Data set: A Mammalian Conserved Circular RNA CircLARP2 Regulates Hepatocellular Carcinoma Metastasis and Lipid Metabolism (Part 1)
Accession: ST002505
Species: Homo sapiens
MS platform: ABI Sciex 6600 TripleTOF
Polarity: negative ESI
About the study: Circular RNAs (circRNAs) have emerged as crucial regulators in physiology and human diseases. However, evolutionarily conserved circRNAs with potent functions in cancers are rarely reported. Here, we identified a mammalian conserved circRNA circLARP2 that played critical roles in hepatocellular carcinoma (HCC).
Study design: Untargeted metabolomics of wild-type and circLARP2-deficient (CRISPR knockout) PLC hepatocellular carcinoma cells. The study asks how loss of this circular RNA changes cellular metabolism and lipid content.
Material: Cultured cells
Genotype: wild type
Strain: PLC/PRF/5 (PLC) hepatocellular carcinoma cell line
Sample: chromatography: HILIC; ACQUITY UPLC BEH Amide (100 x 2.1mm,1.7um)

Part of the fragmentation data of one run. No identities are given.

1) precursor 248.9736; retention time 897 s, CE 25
(112.985; 100)
(180.910; 4)
(180.973; 2)
(248.974; 66)

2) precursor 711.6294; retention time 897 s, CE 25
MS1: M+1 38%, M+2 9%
(83.989; 65)
(173.167; 66)
(197.225; 73)
(278.894; 73)
(301.956; 74)
(390.339; 100)
(529.649; 72)

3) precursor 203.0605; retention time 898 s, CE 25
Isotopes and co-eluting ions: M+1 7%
(99.925; 2)
(114.938; 9)
(115.920; 3)
(118.966; 9)
(144.923; 1)
(156.999; 6)
(157.049; 1)
(158.892; 1)
(158.928; 1)
(158.997; 4)
(160.893; 5)
(161.013; 100)
(161.085; 1)
(189.009; 2)
(201.044; 3)
(203.060; 29)

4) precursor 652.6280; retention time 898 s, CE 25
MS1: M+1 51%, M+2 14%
(127.947; 90)
(191.212; 85)
(258.084; 100)
(316.308; 93)
(405.452; 92)

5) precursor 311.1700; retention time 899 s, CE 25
(146.961; 10)
(174.956; 100)
(223.041; 2)
(242.944; 4)
(311.169; 18)

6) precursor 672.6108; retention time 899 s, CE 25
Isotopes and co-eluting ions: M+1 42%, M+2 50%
(112.986; 100)
(183.996; 45)
(253.218; 61)
(671.055; 58)

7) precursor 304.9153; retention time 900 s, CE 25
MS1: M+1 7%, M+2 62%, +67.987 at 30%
(126.904; 1)
(146.961; 16)
(174.956; 100)
(248.925; 1)
(276.920; 2)
(304.918; 4)

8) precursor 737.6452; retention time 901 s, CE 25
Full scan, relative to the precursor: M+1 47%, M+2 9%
(188.792; 86)
(234.163; 94)
(390.655; 85)
(421.745; 100)

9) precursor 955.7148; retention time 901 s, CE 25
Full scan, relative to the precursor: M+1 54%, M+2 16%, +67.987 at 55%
(112.985; 100)
(121.026; 6)
(135.895; 6)
(139.059; 7)
(159.815; 5)
(194.196; 6)
(206.089; 7)
(281.250; 10)

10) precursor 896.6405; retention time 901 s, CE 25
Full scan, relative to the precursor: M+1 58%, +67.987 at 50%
(112.931; 2)
(215.783; 4)
(281.250; 100)
(301.908; 3)
(367.359; 28)
(405.264; 2)
(564.407; 5)
(828.652; 30)

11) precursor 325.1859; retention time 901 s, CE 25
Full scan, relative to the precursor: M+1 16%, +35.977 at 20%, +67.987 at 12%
(104.953; 6)
(112.985; 3)
(144.903; 2)
(146.961; 4)
(152.918; 2)
(174.955; 3)
(189.008; 27)
(325.185; 100)

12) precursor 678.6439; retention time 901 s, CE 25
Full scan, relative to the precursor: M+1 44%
(206.950; 35)
(315.051; 37)
(442.744; 35)
(484.365; 33)
(678.648; 100)

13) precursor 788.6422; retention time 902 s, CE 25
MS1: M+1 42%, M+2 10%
(78.958; 10)
(81.040; 7)
(112.985; 100)
(152.996; 12)
(216.798; 10)
(255.234; 13)
(274.054; 7)
(281.250; 37)
(283.266; 23)
(296.099; 7)
(296.683; 8)
(308.774; 8)
(419.259; 17)
(701.521; 18)
(728.562; 16)

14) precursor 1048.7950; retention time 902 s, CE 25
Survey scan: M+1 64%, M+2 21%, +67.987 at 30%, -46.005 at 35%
(85.962; 28)
(88.962; 27)
(89.023; 40)
(95.075; 26)
(107.148; 25)
(121.019; 24)
(136.149; 28)
(182.188; 26)
(230.901; 23)
(281.248; 45)
(283.266; 30)
(1002.788; 100)

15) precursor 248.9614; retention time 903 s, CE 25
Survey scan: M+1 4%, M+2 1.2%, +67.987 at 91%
(112.985; 100)
(180.913; 3)
(180.973; 2)

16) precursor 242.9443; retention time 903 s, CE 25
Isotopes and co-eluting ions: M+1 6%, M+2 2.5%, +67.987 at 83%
(146.961; 27)
(148.956; 1)
(174.956; 100)
(189.008; 1)

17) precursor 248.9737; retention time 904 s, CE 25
(112.985; 100)
(180.911; 5)
(180.973; 2)
(248.974; 72)

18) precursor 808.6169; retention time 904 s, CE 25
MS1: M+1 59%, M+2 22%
(100.933; 16)
(115.131; 4)
(115.920; 100)
(116.929; 4)
(155.179; 4)
(158.975; 87)
(160.893; 5)

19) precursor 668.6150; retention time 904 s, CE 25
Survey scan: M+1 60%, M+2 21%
(75.565; 77)
(81.994; 80)
(107.492; 84)
(190.759; 100)
(217.731; 94)

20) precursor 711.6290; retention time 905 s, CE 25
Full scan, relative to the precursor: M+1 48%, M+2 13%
(149.116; 62)
(215.987; 94)
(216.007; 100)
(629.462; 67)

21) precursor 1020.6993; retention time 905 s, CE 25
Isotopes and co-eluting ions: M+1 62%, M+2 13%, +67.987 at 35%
(112.985; 100)
(170.830; 4)
(180.973; 8)
(281.248; 4)
(301.946; 10)
(334.010; 5)
(976.252; 5)

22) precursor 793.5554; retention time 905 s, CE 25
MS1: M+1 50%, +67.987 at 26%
(87.925; 28)
(103.919; 79)
(123.946; 18)
(159.934; 36)
(177.958; 24)
(185.949; 23)
(349.772; 13)
(509.319; 52)
(653.521; 18)
(733.538; 23)
(747.552; 90)
(748.565; 19)
(793.552; 100)

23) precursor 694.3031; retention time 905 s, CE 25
(237.223; 6)
(263.239; 7)
(349.349; 5)
(366.374; 6)
(367.361; 4)
(392.392; 18)
(408.388; 3)
(600.606; 1)
(616.604; 3)
(618.625; 6)
(648.632; 100)

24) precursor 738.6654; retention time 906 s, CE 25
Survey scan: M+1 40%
(78.031; 2)
(87.977; 2)
(89.024; 100)
(93.933; 2)
(170.121; 2)
(202.184; 2)
(232.822; 2)
(303.233; 2)
(692.594; 3)

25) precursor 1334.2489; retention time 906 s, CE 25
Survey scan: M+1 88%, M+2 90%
(155.890; 36)
(214.018; 100)
(289.733; 33)
(315.204; 31)
(344.312; 36)

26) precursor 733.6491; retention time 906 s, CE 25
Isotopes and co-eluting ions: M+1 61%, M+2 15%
(82.953; 38)
(84.008; 100)
(96.910; 18)
(128.066; 18)
(282.911; 17)
(454.478; 19)
(562.645; 19)
(648.634; 25)
(695.835; 21)

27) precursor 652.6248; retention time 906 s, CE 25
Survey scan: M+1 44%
(157.142; 77)
(214.997; 100)
(443.042; 70)

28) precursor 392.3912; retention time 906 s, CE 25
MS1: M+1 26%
(189.008; 3)
(264.470; 2)
(363.238; 2)
(392.391; 100)

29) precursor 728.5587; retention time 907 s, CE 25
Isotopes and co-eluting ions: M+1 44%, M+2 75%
(78.918; 100)
(94.890; 7)
(281.250; 37)
(309.283; 8)
(385.737; 6)
(728.559; 13)

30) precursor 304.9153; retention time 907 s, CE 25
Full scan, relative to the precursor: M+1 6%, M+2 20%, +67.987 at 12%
(146.961; 17)
(174.956; 100)
(189.007; 1)
(248.925; 2)
(276.920; 1)
(304.916; 3)

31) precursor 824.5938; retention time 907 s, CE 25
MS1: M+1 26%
(146.960; 30)
(174.956; 100)
(265.006; 13)
(282.766; 14)
(714.158; 16)

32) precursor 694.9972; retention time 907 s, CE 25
(86.925; 2)
(237.223; 8)
(263.240; 10)
(298.277; 2)
(301.894; 2)
(336.415; 2)
(349.351; 4)
(358.282; 2)
(366.376; 8)
(367.363; 5)
(392.392; 27)
(393.394; 2)
(408.387; 6)
(576.696; 2)
(616.605; 4)
(618.623; 8)
(648.633; 100)
(649.636; 36)

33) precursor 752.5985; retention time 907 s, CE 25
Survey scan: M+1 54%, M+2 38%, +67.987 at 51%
(102.956; 100)
(103.039; 55)
(231.066; 27)
(259.101; 28)
(420.741; 32)
(704.542; 36)

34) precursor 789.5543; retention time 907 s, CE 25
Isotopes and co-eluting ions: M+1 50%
(106.846; 41)
(139.007; 64)
(184.020; 39)
(192.939; 43)
(199.806; 45)
(353.936; 43)
(377.920; 40)
(420.254; 54)
(743.554; 100)
(789.552; 46)

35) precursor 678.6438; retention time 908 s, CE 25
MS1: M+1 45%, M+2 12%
(88.642; 17)
(130.977; 20)
(327.725; 24)
(678.651; 100)

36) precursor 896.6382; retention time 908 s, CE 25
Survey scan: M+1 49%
(281.250; 100)
(301.954; 3)
(367.359; 24)
(564.403; 3)
(580.135; 3)
(725.481; 2)
(828.649; 25)
(829.060; 3)
(896.631; 3)

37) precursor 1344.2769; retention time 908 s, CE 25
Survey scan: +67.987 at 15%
(223.152; 4)
(343.980; 4)
(349.352; 4)
(392.393; 9)
(541.111; 4)
(648.633; 100)
(779.695; 4)
(816.938; 3)
(941.150; 4)
(1087.566; 4)

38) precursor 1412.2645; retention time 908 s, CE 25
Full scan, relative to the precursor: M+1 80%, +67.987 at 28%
(89.122; 17)
(112.985; 100)
(118.988; 14)
(140.932; 16)
(154.874; 19)
(161.800; 15)
(181.047; 15)
(200.144; 14)
(1115.386; 17)

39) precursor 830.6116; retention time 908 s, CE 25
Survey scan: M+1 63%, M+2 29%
(97.971; 4)
(112.985; 72)
(141.129; 5)
(153.958; 5)
(158.955; 5)
(179.968; 5)
(253.218; 6)
(281.219; 8)
(281.250; 100)
(282.254; 46)
(283.256; 16)
(367.361; 12)
(368.364; 14)
(369.366; 7)
(408.153; 4)
(446.055; 5)
(472.049; 6)
(587.404; 5)
(716.609; 10)
(770.576; 8)

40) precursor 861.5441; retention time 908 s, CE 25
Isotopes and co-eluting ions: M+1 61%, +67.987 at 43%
(279.935; 29)
(301.901; 39)
(551.186; 31)
(747.548; 31)
(793.557; 81)
(801.682; 100)
